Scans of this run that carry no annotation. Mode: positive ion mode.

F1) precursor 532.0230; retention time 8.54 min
532.025 999
226.950 110
389.258 48
529.363 48
530.348 42
90.978 42
158.966 38
336.936 37
209.039 34
264.897 33
530.265 32
256.966 31
215.140 30
527.835 29
217.927 28
243.937 26
447.305 26
292.217 24

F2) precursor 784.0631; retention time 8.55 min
784.067 999
679.461 477
447.290 387
505.335 364
621.418 338
117.092 314
563.376 289
331.230 272
389.253 253
737.502 233
255.158 192
99.080 159
244.165 154
775.550 148
503.315 146
233.175 145
226.952 143
677.447 143

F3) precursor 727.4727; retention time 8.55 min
727.474 999
87.044 128
724.993 112
725.506 79
704.471 57
685.430 43
226.949 31
712.590 21
337.104 21
704.969 20
184.888 19
675.454 19
175.137 19
720.499 19
724.467 18
88.050 17
273.207 17
320.857 16

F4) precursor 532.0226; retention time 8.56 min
532.023 999
226.953 132
158.965 120
530.384 72
389.252 67
529.379 55
530.339 55
510.209 54
529.833 48
403.258 45
90.977 43
328.894 42
485.363 41
447.286 40
529.279 40
216.922 38
117.090 35
256.956 35

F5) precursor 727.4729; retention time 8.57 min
727.473 999
725.500 123
724.999 120
87.044 61
704.971 34
704.462 22
258.164 17
337.106 16
725.150 15
725.570 15
252.877 13
203.130 12
158.968 12
705.459 11
694.186 11
685.428 11
457.285 10
88.049 10

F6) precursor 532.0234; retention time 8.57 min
532.024 999
226.950 55
158.965 42
186.125 33
390.262 30
117.094 29
530.338 27
90.977 26
447.296 24
409.278 21
285.808 19
115.077 18
157.104 17
312.213 17
487.340 17
448.301 17
146.999 16
200.945 16

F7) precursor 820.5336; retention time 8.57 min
787.043 999
786.541 979
787.542 431
788.040 119
226.952 100
785.536 97
788.541 54
786.037 53
817.573 53
787.440 42
816.549 41
817.314 39
737.513 33
337.106 31
817.645 31
818.542 30

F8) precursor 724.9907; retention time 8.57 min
724.989 999
704.469 565
704.971 480
87.045 437
200.119 323
721.517 323
722.526 286
233.180 252
705.470 227
258.161 218
184.884 184
158.964 181
149.060 175
252.879 172
720.011 172
703.821 166
356.219 163
722.474 160

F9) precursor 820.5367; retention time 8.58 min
786.543 999
787.043 703
787.546 445
788.050 157
785.540 102
786.044 74
817.594 48
787.115 36
788.556 33

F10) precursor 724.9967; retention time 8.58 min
724.990 999
87.045 595
704.474 549
203.128 508
337.113 429
721.503 359
229.145 355
722.515 355
704.966 351
226.948 310
533.350 297
721.587 297
244.168 252
596.383 252
184.886 248
649.419 239
723.479 231
256.166 215

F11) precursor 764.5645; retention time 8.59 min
727.479 999
728.486 902
233.171 773
727.971 770
175.134 634
728.977 482
117.090 478
226.952 385
87.047 381
99.080 373
115.075 350
166.132 303
108.085 292
762.470 288
216.923 253
704.480 249
157.123 241
158.964 226

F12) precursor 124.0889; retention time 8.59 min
124.087 999
98.061 27

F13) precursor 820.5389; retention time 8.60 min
786.543 999
787.045 801
787.550 325
786.039 193
788.043 145
785.534 92
788.546 37
816.569 33

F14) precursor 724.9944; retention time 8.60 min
724.996 999
704.478 587
87.046 576
721.489 572
704.985 270
203.129 251
675.950 241
722.462 226
681.468 215
685.433 182
722.523 182
705.471 175
184.891 171
721.990 171
316.017 168
708.174 160
272.168 157
241.104 153

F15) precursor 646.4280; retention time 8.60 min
646.430 999
337.105 395
157.124 101
644.451 69
643.440 67
226.951 55
264.266 55
623.312 52
643.531 50
224.184 49
184.887 48
643.937 46
449.499 45
643.360 45
643.965 45
90.978 40
580.343 40
177.112 38

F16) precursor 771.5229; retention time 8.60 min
771.520 999
117.092 442
186.125 358
226.952 321
215.147 315
175.133 293
115.077 270
563.384 264
233.178 259
679.459 247
737.497 228
505.339 227
447.292 203
244.167 183
621.417 181
331.220 169
389.260 164
273.186 159

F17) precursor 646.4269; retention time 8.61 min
646.426 999
337.105 312
643.963 92
644.457 76
643.423 62
226.953 52
322.722 33
644.870 31
99.084 29
157.123 26
643.478 26
254.139 25
252.886 25
644.052 25
158.965 24
427.264 22
623.934 22
89.056 22

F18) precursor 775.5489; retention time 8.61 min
772.021 999
771.517 548
772.525 404
117.092 362
273.186 304
447.298 249
505.340 236
563.378 224
244.167 222
621.420 220
115.078 216
215.143 205
175.132 203
679.475 196
773.020 168
186.125 154
101.098 134
389.255 129

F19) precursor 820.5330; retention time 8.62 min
786.542 999
787.044 867
787.545 339
785.540 279
786.031 267
788.049 253
816.559 122
817.556 90
817.066 85
226.954 72
817.668 54
503.372 53
817.026 42
429.286 40
786.645 40
117.091 40
786.898 40
115.075 39

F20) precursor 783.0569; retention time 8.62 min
783.056 999
447.293 979
621.416 829
244.165 735
563.374 705
175.132 658
389.250 585
622.423 504
331.218 498
365.138 458
506.346 448
505.335 434
779.527 414
302.207 384
779.488 384
737.502 361
780.536 348
271.150 344

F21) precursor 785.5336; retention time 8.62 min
785.534 999
783.561 57
783.057 54
621.419 47
273.188 45
737.499 34
563.378 34
117.092 30
679.459 29
389.257 27
215.148 27
775.560 26
175.134 26
505.338 23
302.208 23
447.296 23
561.365 22
157.101 20

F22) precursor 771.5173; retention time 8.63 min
771.519 999
769.035 91
447.291 91
215.145 86
226.950 85
769.538 80
748.521 78
244.167 66
331.226 61
273.185 57
87.045 56
115.075 56
749.009 54
175.132 53
621.411 51
186.126 50
233.175 50
291.211 48

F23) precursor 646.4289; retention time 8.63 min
646.432 999
337.103 310
157.123 90
644.457 85
184.888 83
643.948 82
643.645 45
338.100 36
226.961 34
302.726 31
503.308 30
643.480 30
644.541 29
623.426 28
336.041 27
624.439 27
264.276 26
623.927 26

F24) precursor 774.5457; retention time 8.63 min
771.516 999
772.017 875
772.519 460
773.025 157
748.518 93
215.150 86
273.187 78
302.205 68
244.169 68
561.366 54
505.333 53
175.133 52
389.246 50
737.497 48
117.092 47
186.123 44
749.015 42
115.074 42

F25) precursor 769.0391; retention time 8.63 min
765.519 999
226.949 803
749.015 797
769.041 797
748.513 768
749.511 629
765.022 600
87.047 508
447.293 404
679.466 370
767.507 347
115.075 341
619.398 341
750.008 335
745.520 323
766.522 323
349.260 312
235.160 306

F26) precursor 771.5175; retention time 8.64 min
771.519 999
769.041 81
748.514 79
769.544 75
175.131 51
226.950 50
749.005 44
244.165 40
115.075 40
273.190 38
679.457 36
389.247 33
737.503 28
117.090 27
229.144 27
87.044 25
745.171 25
214.139 23

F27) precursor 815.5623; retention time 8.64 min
815.559 999
786.541 279
787.032 126
813.589 65
786.045 60
117.092 48
785.518 44
787.542 42
158.966 37
812.553 35
503.312 33
727.993 32
226.950 31
679.461 30
811.979 27
430.919 26
525.369 25
338.104 24

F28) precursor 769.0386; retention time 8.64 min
749.015 999
748.518 694
769.044 682
765.517 464
226.952 275
430.917 268
719.995 230
720.497 211
362.935 201
337.104 187
87.045 182
719.503 182
749.516 156
487.332 151
744.839 144
170.909 142
745.213 142
766.503 135

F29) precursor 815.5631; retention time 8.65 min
815.563 999
813.083 85
786.536 51
813.589 49
787.043 45
785.547 28
226.950 25
786.020 21
273.184 21
811.491 18
812.554 18
175.133 17
117.093 14
389.280 14
811.553 14
812.601 14
642.433 13
101.097 12

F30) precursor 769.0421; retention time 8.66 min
748.515 999
769.041 836
226.951 531
749.016 531
749.521 506
767.523 292
745.513 241
677.444 239
115.077 205
765.526 201
203.125 198
745.193 198
750.019 198
99.084 194
337.103 174
430.916 170
175.133 165
447.309 152

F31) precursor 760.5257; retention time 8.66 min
757.510 999
757.001 742
756.504 427
758.005 380
727.976 270
99.080 253
287.185 223
758.533 219
229.144 215
226.950 193
757.433 172
157.122 153
445.233 149
757.152 149
87.048 147
158.967 145
216.921 140
727.473 121

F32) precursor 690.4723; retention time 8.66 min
690.472 999
688.496 159
688.012 147
687.447 131
346.788 104
430.928 90
686.792 83
687.498 81
216.940 80
87.044 74
688.241 71
240.168 67
687.945 64
365.139 62
687.542 62
226.962 60
82.947 59
424.846 59

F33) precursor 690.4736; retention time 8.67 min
690.474 999
226.951 125
687.465 76
352.798 50
688.003 44
686.448 41
308.187 38
688.479 37
206.140 36
182.894 30
216.924 30
218.912 30
351.211 30
406.260 29
337.113 28
95.087 27
687.563 27
688.226 27

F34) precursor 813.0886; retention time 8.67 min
813.089 999
809.460 887
809.596 869
563.377 602
117.091 429
389.253 425
621.412 406
810.516 350
200.952 341
811.480 331
226.950 322
409.257 289
809.051 289
811.556 266
233.172 257
561.370 252
365.137 247
809.021 247

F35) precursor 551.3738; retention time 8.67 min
551.373 999
549.415 142
298.343 110
244.166 89
331.217 81
299.348 70
311.312 59
302.211 51
549.600 51
163.000 46
337.092 46
371.248 44
213.108 43
273.188 43
512.279 43
549.799 43
197.106 41
286.288 41

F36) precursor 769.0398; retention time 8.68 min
748.514 999
749.016 987
226.950 725
769.033 572
498.905 355
287.185 349
719.994 309
158.967 277
749.554 234
745.173 225
749.517 217
766.505 214
720.491 199
216.926 185
505.361 182
621.420 182
719.502 176
362.921 165

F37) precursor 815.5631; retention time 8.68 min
815.563 999
813.584 75
813.087 65
244.166 12
679.463 10
805.066 9
737.495 9
389.250 9
117.092 8
226.951 8
621.414 8
447.286 7
302.208 7
175.132 6
505.337 6
812.602 6
777.539 6
506.336 6

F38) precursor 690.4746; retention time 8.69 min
690.476 999
687.965 48
158.967 43
688.523 41
687.490 37
687.464 35
206.136 33
687.122 32
488.894 30
157.123 29
226.954 29
81.031 28
680.227 25
688.569 25
357.896 24
216.922 22
688.450 22
281.083 21

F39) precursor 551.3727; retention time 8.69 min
551.370 999
216.925 99
298.349 66
429.286 59
215.143 49
544.034 46
546.988 46
226.947 41
545.440 41
445.253 40
142.129 37
203.191 37
512.734 37
549.419 36
121.098 35
186.124 34
548.396 34
242.849 33

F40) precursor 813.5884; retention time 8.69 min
813.583 999
505.336 604
621.420 276
737.502 268
563.376 234
302.206 232
809.592 209
445.270 203
680.453 197
117.093 183
804.574 177
389.258 175
795.539 173
175.135 171
679.450 159
331.212 155
233.175 153
603.409 151

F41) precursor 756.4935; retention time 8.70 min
756.496 999
754.016 146
87.045 105
754.520 101
337.107 76
733.502 44
734.001 32
338.111 27
226.954 22
287.188 21
754.609 15
203.127 14
272.178 14
258.164 13
704.978 13
753.460 13
81.032 13
704.468 13

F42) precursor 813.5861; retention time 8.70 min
813.588 999
389.253 488
505.337 443
621.415 393
117.092 317
447.299 315
563.378 313
244.168 307
795.542 262
99.081 237
810.707 214
679.484 212
215.141 192
677.442 185
332.234 179
679.445 175
811.611 175
233.176 173

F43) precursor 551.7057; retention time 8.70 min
551.706 999
186.125 40
175.131 33
549.401 28
447.284 28
325.230 25
267.855 22
298.346 21
296.278 21
412.738 20
347.791 20
216.920 19
248.166 19
505.317 18
286.851 17
371.250 17
351.233 17
487.959 17

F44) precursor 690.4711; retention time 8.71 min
690.475 999
688.497 82
158.963 59
687.521 42
687.440 36
430.908 35
338.126 29
352.815 28
346.785 26
687.405 26
175.099 26
226.959 25
688.567 23
264.191 22
422.881 22
688.052 22
200.955 22
184.886 21

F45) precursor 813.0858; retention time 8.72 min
813.083 999
447.295 360
117.092 347
621.418 299
679.456 286
563.380 243
244.170 223
389.257 192
505.338 175
737.508 167
360.247 153
157.104 132
273.190 127
313.197 127
175.130 125
796.545 122
564.388 117
233.173 114

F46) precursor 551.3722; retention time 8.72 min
551.371 999
298.346 25
371.241 25
532.027 19
500.508 17
296.303 15
548.696 15
117.073 15
408.147 13
549.321 13
408.273 13
200.127 13
487.706 13
518.503 13
184.892 12
233.172 12
505.349 12

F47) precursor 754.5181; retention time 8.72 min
754.519 999
87.045 801
734.001 626
733.498 483
337.104 447
733.460 300
229.144 291
226.950 235
704.965 227
734.496 222
751.509 201
751.578 149
751.833 145
316.211 142
752.122 127
704.473 125
752.552 123
203.132 117

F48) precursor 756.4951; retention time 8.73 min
756.494 999
754.017 116
754.516 106
337.106 77
733.495 49
87.044 48
733.984 25
338.112 16
81.033 13
229.140 12
203.129 11
258.163 10
754.444 10
754.583 9
200.120 8
226.952 8
316.201 8
753.031 8

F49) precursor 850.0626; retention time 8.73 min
815.563 999
816.065 881
816.567 507
817.072 141
814.554 92
815.058 73
226.950 68
817.576 54
815.904 45
815.435 33

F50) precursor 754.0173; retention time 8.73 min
754.017 999
337.107 393
87.044 286
733.493 266
733.994 246
751.560 226
752.516 173
750.500 170
704.462 151
226.118 150
734.502 150
751.512 133
355.245 130
203.128 112
399.241 90
316.708 88
415.214 88
256.159 82

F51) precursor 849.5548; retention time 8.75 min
815.562 999
816.065 904
816.569 460
817.070 202
815.055 116
814.557 94
817.566 65

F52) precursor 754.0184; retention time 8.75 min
754.021 999
337.104 853
87.044 530
733.481 527
751.511 414
733.999 304
751.017 224
203.131 210
216.925 185
750.505 166
750.449 160
338.114 157
751.424 149
437.193 138
752.168 138
184.892 135
261.150 132
158.965 127

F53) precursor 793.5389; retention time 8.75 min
756.997 999
757.501 743
756.499 661
233.176 574
757.995 428
117.089 418
195.152 399
791.541 373
175.130 321
226.949 314
204.155 246
291.227 230
349.763 230
184.887 208
792.037 208
791.583 201
420.885 191
108.085 185

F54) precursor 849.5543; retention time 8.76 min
815.560 999
816.065 831
816.565 450
817.068 207
815.057 63
814.557 49
226.952 31
849.565 31

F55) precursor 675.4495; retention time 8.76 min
675.446 999
365.135 398
337.105 138
672.974 81
673.476 80
672.626 62
673.631 51
672.523 49
200.952 46
366.134 44
226.950 38
264.198 38
631.411 36
338.099 36
128.957 35
632.409 34
653.448 33
672.445 33

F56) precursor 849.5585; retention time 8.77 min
815.561 999
816.063 979
816.566 350
814.552 120
815.054 108
817.078 108
817.573 73
845.577 44

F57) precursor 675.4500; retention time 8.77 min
675.447 999
365.136 288
337.102 166
672.973 126
673.457 92
366.152 60
672.630 59
365.090 50
652.450 42
337.066 39
157.126 35
81.032 33
226.958 33
668.203 32
184.893 31
652.942 31
475.465 30
206.137 27

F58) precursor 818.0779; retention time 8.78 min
815.562 999
816.064 908
816.566 482
815.056 112
814.556 112

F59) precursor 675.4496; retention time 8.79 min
675.449 999
365.136 312
337.106 82
673.479 63
672.970 52
226.955 51
673.630 49
157.120 44
469.319 39
653.454 39
322.219 33
672.506 33
366.128 30
295.210 29
99.081 27
509.348 27
635.808 26
200.953 25

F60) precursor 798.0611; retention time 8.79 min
777.533 999
795.542 699
794.535 641
778.037 599
794.036 507
796.552 476
117.090 373
798.065 344
226.951 287
778.544 268
795.047 263
175.137 258
184.891 234
563.386 226
621.419 192
735.481 192
389.253 189
679.473 187

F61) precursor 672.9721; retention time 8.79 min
670.443 999
669.940 951
669.435 676
184.887 224
90.979 221
652.951 217
672.974 211
216.926 200
670.946 184
669.859 173
652.469 170
200.953 163
669.536 160
158.969 156
609.826 156
671.370 153
671.459 153
319.891 129

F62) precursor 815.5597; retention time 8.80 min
815.563 999
813.089 39
813.584 39
679.458 10
812.571 9
389.253 8
621.421 8
447.296 7
812.083 7
337.103 7
563.377 6
505.336 6
157.123 6
273.189 6
117.092 5
331.228 5

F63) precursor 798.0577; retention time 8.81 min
777.532 999
778.541 999
798.055 896
795.537 850
778.037 558
117.091 485
226.951 471
748.492 458
794.543 431
794.032 428
796.542 372
679.451 295
337.110 272
563.379 262
175.132 259
252.878 252
320.864 249
430.909 249

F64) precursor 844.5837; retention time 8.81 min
844.585 999
816.070 417
815.565 411
814.548 279
816.564 200
841.232 178
365.140 168
841.587 121
815.056 104
840.901 99
841.753 91
841.905 84
822.239 74
822.575 74
842.106 72
226.951 68
842.604 66
842.247 58

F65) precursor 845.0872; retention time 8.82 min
845.084 999
815.563 542
816.068 403
365.135 236
816.567 173
842.599 157
843.568 146
822.568 124
841.584 106
814.564 95
226.953 91
841.909 85
817.072 72
815.048 69
841.239 62
842.548 55
366.144 43
843.118 43

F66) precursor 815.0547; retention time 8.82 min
815.055 999
337.104 232
813.084 232
812.072 68
621.419 54
652.587 47
244.167 44
338.110 41
812.571 41
795.536 40
680.460 35
563.373 35
99.081 33
117.089 33
389.257 32
215.156 32
505.337 32
360.247 30

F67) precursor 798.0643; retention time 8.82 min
777.541 999
778.037 974
798.059 686
794.531 683
778.547 654
796.533 479
184.890 373
795.563 367
795.535 341
749.536 332
87.042 313
795.498 306
794.576 262
794.023 227
389.254 223
252.879 204
748.504 204
226.951 201

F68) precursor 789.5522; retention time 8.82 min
786.019 999
785.514 794
786.524 554
787.026 290
787.519 159
229.141 78
756.496 73
763.021 69
763.521 67
81.031 59
786.095 59
87.042 58
175.138 56
233.174 55
258.167 54
226.949 52
117.093 50
764.509 43

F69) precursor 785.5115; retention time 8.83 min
785.516 999
783.039 128
783.546 106
87.044 101
762.517 55
763.512 54
764.206 24
203.129 24
273.188 20
782.486 19
319.211 18
783.866 18
287.185 17
357.189 17
733.485 17
417.245 16
649.410 16
388.854 16

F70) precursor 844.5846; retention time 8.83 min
844.583 999
815.565 141
365.134 73
842.612 53
842.240 49
842.101 47
816.079 43
841.578 41
816.564 37
226.956 36
814.553 31
840.929 30
815.057 29
842.043 28
822.869 24
841.909 24
389.251 20
800.539 18

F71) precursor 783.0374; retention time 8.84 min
783.039 999
87.044 447
762.521 423
763.016 403
763.509 321
779.523 296
780.521 289
365.134 259
779.024 233
764.527 231
216.917 186
261.170 158
313.202 151
226.941 145
733.490 140
157.120 130
781.534 125
359.205 121

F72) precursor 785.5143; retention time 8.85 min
785.515 999
783.041 144
783.539 139
762.511 31
87.045 29
763.017 25
763.505 22
226.952 21
430.922 15
200.122 14
229.144 12
763.849 12
739.505 11
117.092 11
764.855 10
341.189 10
764.517 10
233.171 9

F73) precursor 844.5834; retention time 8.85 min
844.584 999
842.606 64
842.104 39
815.560 36
841.574 32
841.923 24
840.894 22
816.053 21
841.233 19
117.093 14
159.138 12
226.949 12
842.246 11
757.016 10
366.137 10
835.076 10
815.040 10
447.290 9

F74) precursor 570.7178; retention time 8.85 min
570.720 999
81.035 61
90.976 53
117.092 42
265.958 41
551.716 39
568.510 39
363.951 37
251.123 35
186.124 34
404.921 34
389.241 32
554.443 32
532.969 31
325.862 30
267.184 29
300.288 29
568.574 29

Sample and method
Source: Homo sapiens
Acquired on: maXis
Material: feces
Study: Danone fermentation study
